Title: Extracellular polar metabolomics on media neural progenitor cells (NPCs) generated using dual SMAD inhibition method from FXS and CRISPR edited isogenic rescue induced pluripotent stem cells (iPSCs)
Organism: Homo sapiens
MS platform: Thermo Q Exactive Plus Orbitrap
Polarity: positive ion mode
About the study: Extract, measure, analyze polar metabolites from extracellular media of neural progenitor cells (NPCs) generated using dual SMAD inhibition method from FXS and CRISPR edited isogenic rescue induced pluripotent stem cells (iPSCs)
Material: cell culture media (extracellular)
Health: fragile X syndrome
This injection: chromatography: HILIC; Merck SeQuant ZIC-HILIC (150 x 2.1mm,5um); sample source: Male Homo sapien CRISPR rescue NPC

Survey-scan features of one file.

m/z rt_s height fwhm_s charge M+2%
239.138 330 2.0e6 18 - -
239.067 330 1.5e6 10 - -
239.075 330 1.4e6 17 - -
239.226 332 1.7e6 8 - -
99.091 332 1.7e6 14 - -
238.990 332 1.5e6 8 - -
221.095 332 1.0e6 21 - -
239.095 333 1.2e7 20 - -
240.104 333 9.8e6 13 - -
239.144 333 2.0e6 14 - -
481.206 333 1.3e6 14 - -
715.302 335 3.9e7 15 1 16
954.402 335 5.4e6 13 1 -
477.176 335 3.7e6 17 - -
477.240 335 3.4e6 18 - -
239.086 335 3.2e6 24 - -
79.478 335 1.7e6 15 - -
481.196 335 9.6e5 15 - -
152.037 336 1.4e6 23 - -
477.539 337 5.0e5 15 - -
79.476 337 4.8e5 20 - -
239.106 339 2.1e9 23 1 5
477.204 339 5.9e8 18 1 7
953.400 339 1.1e7 15 - -
370.200 339 4.6e6 17 1 -
953.902 339 1.6e6 13 1 -
119.300 339 1.3e6 18 - -
81.976 339 6.3e5 14 - -
237.091 339 4.8e5 23 - -
86.097 340 1.4e7 23 - -
242.098 340 7.0e5 24 - -
150.058 342 7.0e6 6 - -
239.140 342 2.0e6 15 - -
239.223 342 2.0e6 15 - -
240.104 343 8.7e6 8 - -
130.159 343 2.1e6 7 - -
239.078 345 1.6e6 20 - -
312.194 345 8.5e5 31 - -
239.056 345 5.9e5 28 - -
151.061 346 9.5e5 8 - -
